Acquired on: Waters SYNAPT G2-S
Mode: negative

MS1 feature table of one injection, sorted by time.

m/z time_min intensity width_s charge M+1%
285.134 3.41 1.9e3 16 - -
441.173 3.41 1.7e3 20 - -
369.081 3.41 1.4e3 20 - -
507.147 3.41 1.4e3 28 - -
477.177 3.41 1.4e3 28 - -
275.024 3.41 1.3e3 20 - -
449.202 3.47 1.1e4 15 1 21
393.064 3.47 4.0e3 15 - -
481.131 3.47 3.6e3 52 - -
471.184 3.47 3.1e3 20 1 19
453.175 3.47 1.9e3 15 - -
425.142 3.47 1.5e3 25 - -
303.087 3.47 1.2e3 28 - -
361.150 3.55 3.6e4 16 1 17
248.096 3.55 1.6e4 16 - -
215.002 3.55 1.3e4 13 - -
383.133 3.55 1.3e4 16 1 17
399.165 3.55 4.1e3 16 - -
135.045 3.55 4.1e3 13 - -
451.121 3.55 1.9e3 20 1 16
399.128 3.55 1.9e3 25 - -
349.093 3.55 1.7e3 16 - -
347.171 3.55 1.6e3 20 - -
197.082 3.60 6.6e4 20 - -
219.064 3.60 4.9e4 16 - -
153.092 3.60 2.1e4 16 - -
287.052 3.60 4.2e3 16 - -
269.150 3.60 4.1e3 25 - -
425.181 3.60 3.8e3 16 - -
141.093 3.60 2.2e3 25 - -
179.071 3.60 2.2e3 20 - -
297.044 3.60 1.4e3 16 - -
455.188 3.60 1.4e3 16 - -
387.202 3.68 7.3e3 16 - -
383.098 3.68 2.0e3 16 - -
257.151 3.74 2.8e4 21 - -
243.123 3.74 6.9e3 16 - -
343.139 3.74 4.5e3 16 1 22
273.007 3.74 3.4e3 13 - -
265.105 3.74 2.1e3 16 - -
469.131 3.74 1.5e3 33 - -
247.155 3.74 1.4e3 40 - -
325.092 3.82 1.0e4 20 1 19
193.036 3.82 5.3e3 15 1 15
393.079 3.82 3.9e3 15 - -
459.150 3.88 2.6e4 16 1 18
385.168 3.88 2.6e4 16 1 18
481.131 3.88 1.1e4 16 1 24
245.093 3.88 9.3e3 32 - -
447.222 3.88 3.7e3 20 1 18
283.118 3.88 3.2e3 20 - -
222.974 3.88 2.9e3 25 - -
473.129 3.88 2.5e3 20 - -
549.121 3.88 1.8e3 20 - -
445.205 3.88 1.6e3 16 - -
377.145 3.88 1.2e3 20 - -
399.165 3.94 4.9e3 15 - -
199.007 3.94 3.3e3 12 - -
449.201 3.94 3.1e3 15 - -
457.134 3.94 2.9e3 16 - -
245.139 3.94 2.0e3 28 - -
453.139 3.94 1.8e3 15 1 34
229.145 3.94 1.8e3 20 - -
241.108 3.94 1.7e3 40 - -
263.091 3.94 1.7e3 15 - -
197.118 3.94 1.2e3 15 - -
216.124 3.94 1.2e3 20 - -
273.043 4.01 7.3e3 21 - -
359.134 4.01 6.3e3 16 1 19
197.082 4.01 3.0e3 16 - -
183.103 4.01 2.6e3 20 - -
355.139 4.01 2.5e3 20 - -
427.122 4.01 2.1e3 16 - -
107.050 4.01 1.7e3 16 - -
399.128 4.01 1.7e3 52 1 19
389.181 4.01 1.4e3 16 - -
479.115 4.01 1.3e3 20 - -
201.023 4.01 1.3e3 16 - -
218.020 4.07 2.7e3 12 - -
447.092 4.15 2.1e4 25 - -
383.170 4.15 2.8e3 16 - -
401.180 4.15 2.5e3 23 - -
287.150 4.15 2.1e3 16 - -
343.139 4.15 1.6e3 20 - -
265.107 4.21 6.4e3 16 - -
447.186 4.21 1.7e3 16 1 20
375.165 4.21 1.7e3 16 1 21
297.044 4.21 1.4e3 12 - -
187.097 4.29 8.5e4 15 - -
209.079 4.29 4.3e4 33 - -
125.097 4.29 1.5e4 15 - -
507.147 4.29 9.4e3 12 - -
277.067 4.29 6.0e3 15 - -
169.087 4.29 2.3e3 40 - -
257.102 4.29 1.8e3 16 - -
259.028 4.35 3.3e3 12 - -
431.191 4.35 1.7e3 20 - -
443.154 4.35 1.4e3 25 1 23
373.151 4.40 2.2e3 20 - -
243.124 4.48 5.1e3 16 - -
449.202 4.48 3.3e3 28 - -
385.150 4.48 3.3e3 32 1 25
265.106 4.48 2.4e3 20 - -
383.170 4.48 1.8e3 16 - -
453.137 4.48 1.5e3 16 - -
225.113 4.48 1.2e3 28 - -
269.150 4.54 6.8e5 12 1 11
495.222 4.54 5.2e4 20 - -
337.137 4.54 3.1e4 17 - -
145.062 4.54 1.1e4 17 - -
207.150 4.54 7.3e3 17 - -
127.052 4.54 6.6e3 12 - -
369.075 4.54 3.2e3 17 - -
361.150 4.54 3.2e3 21 - -
405.124 4.54 3.0e3 17 - -
389.144 4.54 2.3e3 17 - -
327.108 4.54 2.0e3 21 - -
345.155 4.62 2.6e6 17 1 14
405.176 4.62 1.3e5 13 1 15
413.142 4.62 6.0e4 21 1 16
445.079 4.62 7.5e3 20 - -
481.130 4.62 4.0e3 21 1 25
411.202 4.62 1.9e3 25 - -
285.134 4.62 1.8e3 28 - -
403.114 4.62 1.3e3 21 - -
427.158 4.68 8.8e3 17 - -
245.139 4.68 7.4e3 17 - -
445.206 4.68 5.5e3 13 - -
385.185 4.68 5.0e3 17 1 15
201.023 4.68 4.2e3 12 - -
227.129 4.68 1.5e3 17 - -
217.018 4.76 3.5e3 12 - -
269.139 4.76 3.5e3 12 - -
319.191 4.82 2.1e4 28 1 21
267.124 4.82 2.0e3 28 - -
363.166 4.82 1.5e3 25 - -
345.155 4.87 7.8e5 15 1 13
413.142 4.87 6.8e4 15 1 18
389.091 4.87 3.0e4 12 - -
481.129 4.87 8.6e3 15 - -
549.117 4.87 4.7e3 15 - -
411.073 4.87 4.5e3 12 - -
509.239 4.87 3.6e3 12 - -
429.195 4.87 2.6e3 15 - -
403.113 4.87 2.2e3 23 - -
617.105 4.87 2.1e3 28 - -
494.054 4.87 2.0e3 36 - -
367.137 4.87 1.3e3 15 - -
223.097 4.95 1.3e3 25 - -
381.136 5.01 2.0e3 12 - -
513.232 5.09 6.6e3 12 - -
385.186 5.09 3.7e3 16 - -
425.181 5.15 1.6e4 16 1 25
243.124 5.15 6.1e3 15 - -
433.207 5.15 5.4e3 16 1 25
229.017 5.15 4.7e3 25 - -
265.106 5.15 3.5e3 20 1 9
199.134 5.15 2.2e3 15 - -
185.118 5.15 1.7e3 16 - -
455.154 5.23 5.4e3 12 - -
273.170 5.23 4.1e3 15 - -
174.956 5.23 3.5e3 96 - -
361.150 5.23 3.3e3 15 1 24
263.129 5.23 2.8e3 20 - -
387.202 5.23 1.7e3 23 - -
235.926 5.23 1.2e3 89 - -
477.102 5.28 3.8e4 16 1 21
499.084 5.28 1.2e4 16 1 26
567.072 5.28 2.5e3 12 1 28
413.163 5.34 3.0e3 15 - -
145.931 5.34 2.0e3 108 - -
447.223 5.34 1.9e3 15 - -
239.903 5.42 1.8e3 84 - -
285.042 5.42 1.4e3 13 - -
377.085 5.42 1.1e3 28 - -
383.170 5.48 4.8e3 12 - -
405.175 5.48 4.6e3 13 - -
381.117 5.48 3.3e3 23 - -
409.185 5.48 2.6e3 16 - -
248.960 5.48 1.7e3 56 - -
199.097 5.56 4.6e3 28 1 9
221.079 5.56 3.6e3 28 1 18
203.128 5.56 1.9e3 16 - -
391.105 5.56 1.5e3 13 - -
439.159 5.61 5.1e4 12 1 20
543.279 5.61 1.5e4 15 - -
461.141 5.61 1.5e4 12 1 23
529.127 5.61 3.2e3 16 - -
383.133 5.61 1.8e3 20 - -
185.119 5.61 1.5e3 20 - -
449.201 5.69 2.3e3 23 - -
339.107 5.69 2.0e3 28 - -
453.135 5.69 1.5e3 32 - -
437.104 5.75 6.1e3 20 - -
377.180 5.75 3.2e3 20 - -
155.107 5.75 2.9e3 28 - -
413.162 5.75 1.8e3 28 - -
533.127 5.75 1.3e3 23 - -
385.110 5.75 1.2e3 16 - -
383.169 5.81 8.0e3 15 1 18
385.185 5.81 4.8e3 25 - -
375.165 5.81 1.6e3 15 - -
451.155 5.81 1.5e3 28 - -
455.151 5.81 1.3e3 20 - -
130.966 5.81 1.2e3 101 - -
385.148 5.89 3.8e3 25 - -
401.144 5.89 2.3e3 37 1 22
423.125 5.89 1.1e3 28 - -
198.113 5.95 7.6e4 17 - -
443.173 5.95 1.0e4 40 - -
363.164 5.95 6.8e3 25 - -
243.123 5.95 4.7e3 28 - -
409.147 5.95 2.4e3 28 - -
287.149 5.95 1.6e3 28 - -
542.266 6.02 3.3e4 17 1 43
413.216 6.02 2.6e4 17 - -
345.154 6.02 1.2e4 17 1 17
481.204 6.02 3.6e3 40 - -
445.206 6.08 2.2e4 17 1 21
317.123 6.08 2.1e4 17 - -
385.110 6.08 1.2e4 17 - -
439.159 6.08 9.8e3 17 1 21
361.149 6.08 8.2e3 28 - -
183.102 6.08 4.1e3 24 - -
513.192 6.08 2.9e3 28 - -
274.111 6.08 2.4e3 28 - -
425.142 6.08 2.1e3 25 - -
429.135 6.08 1.9e3 24 - -
448.160 6.08 1.5e3 25 - -
331.116 6.08 1.4e3 33 - -
263.128 6.08 1.3e3 33 - -
507.146 6.08 1.2e3 20 - -
427.155 6.08 1.1e3 17 - -
387.200 6.16 2.5e4 15 - -
411.201 6.16 1.8e4 15 1 21
431.226 6.16 1.2e4 24 1 20
464.300 6.16 5.8e3 20 - -
377.181 6.16 5.6e3 15 - -
411.163 6.16 5.4e3 24 1 23
477.231 6.16 4.8e3 20 1 22
426.191 6.16 3.3e3 24 - -
479.188 6.16 3.0e3 15 - -
403.159 6.16 2.9e3 15 - -
499.214 6.16 2.4e3 15 - -
479.151 6.16 1.9e3 15 - -
285.170 6.16 1.3e3 82 - -
399.161 6.16 1.2e3 15 - -
539.247 6.22 6.7e5 12 - -
607.234 6.22 2.7e4 24 - -
201.112 6.22 1.9e4 15 - -
431.190 6.22 1.6e4 17 1 28
383.152 6.22 9.8e3 20 - -
577.224 6.22 8.2e3 29 1 32
223.095 6.22 5.9e3 17 - -
179.107 6.22 4.9e3 24 - -
475.217 6.22 3.4e3 25 1 31
447.221 6.22 3.2e3 17 - -
489.195 6.22 3.0e3 37 - -
453.173 6.22 2.6e3 57 - -
185.118 6.22 2.3e3 25 - -
521.237 6.22 1.1e3 24 - -
457.188 6.28 1.7e4 24 - -
389.179 6.28 1.2e4 15 1 21
425.180 6.28 1.0e4 15 - -
548.305 6.28 9.7e3 15 - -
246.074 6.28 7.7e3 25 2 25
267.123 6.28 6.5e3 20 - -
527.283 6.28 5.9e3 49 1 34
165.092 6.28 4.8e3 20 - -
213.113 6.28 3.7e3 24 - -
459.188 6.28 2.0e3 25 - -
381.137 6.28 1.5e3 20 - -
213.149 6.28 1.4e3 15 - -
437.143 6.28 1.3e3 20 - -
595.267 6.28 1.3e3 29 - -
541.262 6.36 2.1e5 17 1 25
433.205 6.36 3.7e4 17 1 18
327.144 6.36 2.9e4 17 1 16
609.249 6.36 1.7e4 12 - -
581.257 6.36 1.6e4 20 1 34
273.169 6.36 1.0e4 17 - -
455.188 6.36 6.5e3 17 1 29
395.131 6.36 3.5e3 13 - -
649.244 6.36 2.8e3 20 - -
583.310 6.36 2.5e3 13 - -
269.175 6.36 2.3e3 17 - -
641.180 6.36 1.8e3 24 - -
397.185 6.36 1.5e3 13 - -
423.163 6.36 1.4e3 17 - -
341.157 6.36 1.3e3 12 - -
352.085 6.42 1.2e5 12 1 15
511.252 6.42 4.8e4 17 - -
272.128 6.42 2.4e4 12 - -
462.175 6.42 2.1e4 29 1 28
481.242 6.42 1.5e4 17 1 29
479.227 6.42 9.9e3 17 - -
387.164 6.42 9.4e3 17 1 25
525.267 6.42 9.4e3 22 1 29
319.138 6.42 6.5e3 29 - -
469.169 6.42 5.1e3 17 - -
507.205 6.42 4.9e3 40 - -
427.159 6.42 3.7e3 22 - -
415.231 6.42 2.8e3 24 - -
530.162 6.42 2.8e3 29 - -
591.239 6.42 2.6e3 20 - -
359.170 6.42 2.1e3 22 - -
373.149 6.42 1.9e3 29 - -
293.138 6.42 1.8e3 22 - -
155.108 6.42 1.8e3 33 - -
593.254 6.42 1.4e3 20 - -
405.175 6.42 1.4e3 20 - -
547.213 6.42 1.2e3 25 - -
343.139 6.50 6.1e4 13 1 15
175.025 6.50 1.9e4 37 1 6
411.126 6.50 1.8e4 13 1 18
167.107 6.50 1.1e4 17 - -
269.139 6.50 3.4e3 29 - -
377.216 6.50 2.7e3 22 - -
579.274 6.50 1.6e3 22 - -
501.231 6.50 1.6e3 25 - -
235.095 6.50 1.2e3 37 - -
407.279 6.56 1.6e4 37 - -
429.175 6.56 1.6e4 12 - -
113.024 6.56 1.5e4 29 1 9
385.168 6.56 9.0e3 32 - -
225.112 6.56 6.3e3 17 - -
509.237 6.56 5.6e3 20 1 29
439.159 6.56 3.1e3 17 - -
417.175 6.56 3.1e3 20 - -
265.144 6.56 2.9e3 37 - -
451.157 6.56 2.8e3 29 - -
463.253 6.56 2.8e3 17 - -
247.095 6.56 2.4e3 17 - -
485.237 6.56 2.1e3 20 - -
523.215 6.56 2.0e3 20 - -
211.134 6.56 1.9e3 54 - -
290.142 6.56 1.8e3 32 - -
403.196 6.56 1.7e3 37 1 24
415.159 6.56 1.7e3 20 - -
503.247 6.56 1.6e3 36 - -
531.277 6.56 1.3e3 37 - -
401.180 6.56 1.3e3 29 - -
477.211 6.56 1.3e3 54 - -
509.274 6.64 3.2e4 20 - -
429.212 6.64 2.4e4 29 1 21
505.264 6.64 2.1e4 15 1 23
523.253 6.64 2.0e4 29 1 30
411.201 6.64 1.5e4 15 1 21
643.367 6.64 7.9e3 15 1 31
413.180 6.64 7.2e3 29 1 26
483.259 6.64 6.5e3 15 - -
391.196 6.64 4.8e3 20 - -
481.169 6.64 4.3e3 25 - -
295.165 6.64 3.4e3 24 - -
443.190 6.64 3.3e3 29 - -
497.200 6.64 2.8e3 24 - -
479.189 6.64 2.7e3 15 - -
530.295 6.64 2.3e3 29 - -
640.332 6.64 2.2e3 20 - -
341.123 6.70 1.4e4 29 - -
467.191 6.70 1.3e4 25 - -
567.280 6.70 7.5e3 20 1 37
409.111 6.70 6.7e3 15 - -
331.139 6.70 6.2e3 25 - -
550.242 6.70 4.8e3 20 1 40
622.321 6.70 4.7e3 24 - -
463.232 6.70 3.4e3 20 - -
409.185 6.70 3.1e3 17 - -
215.129 6.70 2.6e3 17 - -
437.179 6.70 2.2e3 29 - -
507.220 6.70 2.2e3 17 - -
365.123 6.70 2.0e3 29 - -
416.197 6.70 1.9e3 29 - -
483.183 6.70 1.4e3 24 - -
581.294 6.70 1.4e3 45 - -
237.112 6.70 1.3e3 15 - -
526.246 6.76 5.1e4 12 1 30
329.160 6.76 3.8e4 15 1 16
427.196 6.76 3.5e4 17 1 23
528.261 6.76 2.6e4 17 1 35
461.220 6.76 2.1e4 29 - -
532.311 6.76 1.5e4 20 - -
415.196 6.76 1.4e4 32 1 24
227.128 6.76 7.7e3 12 - -
193.035 6.76 7.0e3 40 - -
249.112 6.76 7.0e3 15 - -
495.183 6.76 5.0e3 20 - -
397.147 6.76 3.9e3 15 - -
549.231 6.76 3.0e3 12 - -
317.160 6.76 2.7e3 25 - -
462.284 6.76 2.2e3 20 - -
557.294 6.76 1.7e3 29 - -
346.168 6.76 1.5e3 49 - -
405.212 6.76 1.5e3 25 - -
391.233 6.76 1.2e3 24 - -
481.207 6.84 4.0e4 17 - -
435.223 6.84 3.2e4 17 - -
441.174 6.84 9.4e3 12 - -
297.181 6.84 8.3e3 20 - -
457.205 6.84 6.6e3 17 1 24
